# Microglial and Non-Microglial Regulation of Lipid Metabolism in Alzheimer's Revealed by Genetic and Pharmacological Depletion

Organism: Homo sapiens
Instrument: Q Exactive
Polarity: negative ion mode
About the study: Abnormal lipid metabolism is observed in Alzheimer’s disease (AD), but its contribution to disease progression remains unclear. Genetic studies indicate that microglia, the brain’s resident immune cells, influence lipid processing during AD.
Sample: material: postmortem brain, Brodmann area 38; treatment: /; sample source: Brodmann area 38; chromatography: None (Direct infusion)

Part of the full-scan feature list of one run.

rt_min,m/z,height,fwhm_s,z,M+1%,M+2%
2.29,790.543,6.0e5,8,-,-,-
2.29,748.477,1.5e5,4,1,24,-
2.29,834.564,7.3e4,5,-,-,-
2.30,578.270,1.2e5,2,-,-,-
2.35,768.524,1.4e5,4,-,-,-
2.35,578.269,1.2e5,6,1,30,-
2.35,711.472,1.1e5,3,-,-,-
2.35,714.492,7.1e4,3,-,-,-
2.35,763.503,7.0e4,9,-,-,-
2.36,747.472,8.9e4,16,-,-,-
2.36,982.834,7.7e4,4,-,-,-
2.51,578.269,1.3e5,5,-,-,-
2.60,834.555,8.1e4,12,-,-,-
2.60,748.520,8.1e4,5,-,-,-
2.60,821.527,7.6e4,3,-,-,-
2.61,850.516,1.5e5,3,-,-,-
2.61,905.614,1.4e5,4,-,-,-
2.61,728.004,1.1e5,3,-,-,-
2.61,780.511,1.1e5,15,-,-,-
2.61,809.510,1.1e5,17,-,-,-
2.61,822.521,9.1e4,4,-,-,-
2.61,747.973,9.1e4,4,-,-,-
2.61,740.004,8.8e4,4,-,-,-
2.61,800.537,8.4e4,9,-,-,-
2.61,609.944,8.2e4,4,-,-,-
2.61,867.514,7.2e4,3,1,29,-
2.68,708.431,6.8e5,4,-,-,-
2.68,619.912,4.5e5,9,-,-,-
2.68,737.487,3.5e5,6,2,85,-
2.68,973.775,3.4e5,6,-,-,-
2.68,849.539,3.2e5,12,-,-,-
2.68,904.610,2.7e5,9,-,-,-
2.68,710.427,1.8e5,6,1,53,-
2.68,620.413,1.5e5,6,-,-,-
2.68,557.058,1.5e5,2,-,-,-
2.68,795.543,1.5e5,6,-,-,-
2.68,735.974,1.2e5,6,-,-,-
2.68,796.535,1.2e5,3,1,45,-
2.68,764.517,8.6e4,10,-,-,-
2.68,932.641,8.3e4,6,-,-,-
2.69,598.491,1.8e5,4,1,29,-
2.69,902.631,1.7e5,6,-,-,-
2.69,750.996,1.6e5,6,2,48,-
2.69,575.439,1.1e5,3,-,-,-
2.69,578.269,1.1e5,3,-,-,-
2.69,890.631,9.8e4,4,-,-,-
2.69,602.504,7.9e4,5,-,-,-
2.69,580.268,7.9e4,4,1,37,-
2.69,784.507,7.9e4,6,1,55,-
2.69,761.988,7.7e4,4,1,50,-
2.69,821.509,7.6e4,6,-,-,-
2.69,841.570,7.6e4,13,-,-,-
2.69,749.526,7.5e4,5,-,-,-
2.69,860.934,7.4e4,6,-,-,-
2.69,992.915,7.3e4,5,-,-,-
2.77,594.374,7.0e4,4,-,-,-
2.79,837.538,8.9e5,2,-,-,-
2.79,794.540,3.7e5,4,-,-,-
2.79,600.507,2.9e5,4,-,-,-
2.79,974.779,2.1e5,4,1,58,35
2.79,748.471,1.4e5,3,-,-,-
2.79,578.269,1.2e5,4,-,-,-
2.79,762.500,1.2e5,4,1,57,-
2.79,941.797,9.9e4,4,-,-,-
2.79,778.531,9.3e4,4,-,-,-
2.79,834.565,8.3e4,4,-,-,-
2.79,770.526,7.1e4,4,-,-,-
2.80,893.614,7.0e4,2,-,-,-
2.86,888.549,2.3e5,16,1,11,-
2.86,714.465,1.9e5,23,-,-,-
2.86,852.568,1.7e5,10,-,-,-
2.86,836.570,1.6e5,33,-,-,-
2.86,601.510,1.2e5,13,-,-,-
2.86,711.974,9.9e4,13,-,-,-
2.86,974.822,8.9e4,13,-,-,-
2.86,816.526,7.7e4,13,-,-,-
2.88,747.973,9.3e4,13,-,-,-
2.89,778.568,1.3e5,13,-,-,-
2.89,751.540,1.1e5,13,-,-,-
2.90,629.369,1.1e5,14,1,49,-
2.90,857.460,1.0e5,4,1,57,-
2.94,807.494,8.2e4,31,-,-,-
2.95,791.533,2.3e5,10,-,-,-
2.95,774.521,9.7e4,8,-,-,-
2.95,827.450,8.8e4,13,-,-,-
2.95,776.553,7.6e4,6,-,-,-
3.01,709.434,3.0e5,3,-,-,-
3.01,726.494,2.7e5,14,-,-,-
3.01,738.997,2.6e5,16,-,-,-
3.01,749.487,2.4e5,13,-,-,-
3.01,598.491,1.6e5,3,-,-,-
3.01,796.535,1.5e5,3,-,-,-
3.01,578.269,1.3e5,3,-,-,-
3.01,748.470,1.2e5,3,-,-,-
3.01,941.796,1.1e5,6,-,-,-
3.01,865.495,1.0e5,33,-,-,-
3.01,837.575,9.8e4,6,-,-,-
3.01,709.364,9.3e4,3,-,-,-
3.01,770.525,8.2e4,12,1,57,60
3.01,761.486,8.2e4,16,-,-,-
3.01,936.929,7.7e4,6,-,-,-
3.01,792.547,7.2e4,3,-,-,-
3.01,580.268,7.1e4,3,-,-,-
3.01,605.867,7.0e4,30,-,-,-
3.02,881.510,1.5e5,23,-,-,-
3.02,748.494,1.0e5,10,-,-,-
3.06,603.317,7.3e4,19,-,-,-
3.07,819.530,1.6e5,34,-,-,-
3.07,712.981,1.4e5,7,-,-,-
3.08,619.410,6.3e5,34,-,-,-
3.08,795.543,2.4e5,3,-,-,-
3.08,710.426,2.3e5,3,-,-,-
3.08,723.472,2.1e5,3,-,-,-
3.08,750.996,1.6e5,3,-,-,-
3.08,748.516,1.5e5,17,-,-,-
3.08,578.269,1.4e5,3,-,-,-
3.08,780.511,1.4e5,6,-,-,-
3.08,602.504,1.0e5,9,-,-,-
3.08,659.544,1.0e5,2,-,-,-
3.08,834.556,9.5e4,7,-,-,-
3.08,765.561,9.4e4,7,1,33,-
3.08,911.556,9.2e4,7,1,53,-
3.08,766.509,8.3e4,3,-,-,-
3.08,599.494,8.2e4,4,-,-,-
3.08,841.570,8.0e4,8,-,-,-
3.08,710.463,7.7e4,7,2,79,-
3.08,870.938,7.5e4,6,-,-,-
3.08,660.442,7.3e4,3,-,-,-
3.08,723.490,6.9e4,7,-,-,-
3.12,817.572,1.4e5,34,-,-,-
3.12,794.563,1.0e5,4,1,66,-
3.12,713.989,8.6e4,8,-,-,-
3.13,779.510,6.0e5,33,-,-,-
3.13,858.513,4.7e5,32,-,-,-
3.13,747.511,3.6e5,34,-,-,-
3.13,889.619,1.9e5,6,1,36,-
3.13,775.541,1.8e5,20,-,-,-
3.13,833.546,1.5e5,19,-,-,-
3.13,866.513,1.1e5,6,-,-,-
3.13,820.506,1.1e5,17,-,-,-
3.13,701.506,9.7e4,6,-,-,-
3.13,867.587,8.4e4,6,-,-,-
3.13,853.571,8.0e4,9,-,-,-
3.14,724.479,2.7e5,34,-,-,-
3.14,863.557,1.8e5,4,1,59,-
3.14,727.501,1.4e5,16,-,-,-
3.14,918.626,1.0e5,9,-,-,-
3.14,578.269,1.0e5,3,-,-,-
3.14,804.511,9.2e4,6,-,-,-
3.14,822.556,8.0e4,17,-,-,-
3.15,802.552,9.5e4,32,-,-,-
3.18,751.501,8.9e4,19,-,-,-
3.22,605.366,7.3e4,17,-,-,-
3.25,658.376,1.4e5,32,-,-,-
3.25,746.506,8.8e4,9,-,-,-
3.26,573.307,2.9e5,34,1,24,-
3.26,602.314,2.1e5,34,-,-,-
3.26,687.289,9.0e4,9,-,-,-
3.26,589.180,7.2e4,18,-,-,-
3.27,858.920,8.0e4,9,1,75,-
3.28,834.521,1.5e7,34,1,54,21
3.28,678.428,9.6e6,34,1,37,-
3.28,885.541,7.0e6,33,1,54,16
3.28,788.537,5.0e6,34,1,48,6
3.28,838.552,2.6e6,34,1,51,13
3.28,693.464,2.3e6,34,1,40,9
3.28,986.829,2.1e6,17,1,18,3
3.28,786.522,1.6e6,34,1,50,-
3.28,778.507,1.3e6,34,-,-,-
3.28,952.828,1.2e6,17,1,16,-
3.28,810.522,1.1e6,34,1,47,-
3.28,886.836,1.0e6,17,1,17,-
3.28,857.510,9.7e5,16,-,-,-
3.28,883.526,9.2e5,17,1,53,-
3.28,708.431,7.9e5,10,-,-,-
3.28,848.536,6.6e5,10,-,-,-
3.28,686.470,6.4e5,10,1,41,10
3.28,920.838,5.6e5,17,-,-,-
3.28,812.538,5.4e5,34,1,50,-
3.28,760.506,5.3e5,10,1,43,22
3.28,591.397,5.0e5,34,-,-,-
3.28,888.615,4.7e5,10,-,-,-
3.28,744.475,4.3e5,17,1,51,-
3.28,973.775,3.9e5,7,1,67,28
3.28,766.532,3.5e5,10,1,38,45
3.28,600.507,3.2e5,10,-,-,-
3.28,832.542,3.1e5,9,-,-,-
3.28,909.541,3.0e5,10,1,50,-
3.28,820.846,2.8e5,17,-,-,-
3.28,786.844,2.7e5,17,-,-,-
3.28,906.626,2.6e5,19,1,59,-
3.28,750.537,2.6e5,10,-,-,-
3.28,747.490,2.6e5,20,-,-,-
3.28,972.825,2.6e5,10,1,19,-
3.28,852.835,2.5e5,17,1,19,-
3.28,564.274,2.2e5,20,1,33,-
3.28,774.538,2.2e5,10,-,-,-
3.28,808.506,2.1e5,20,1,61,-
3.28,742.933,1.8e5,11,-,-,-
3.28,806.525,1.8e5,6,-,-,-
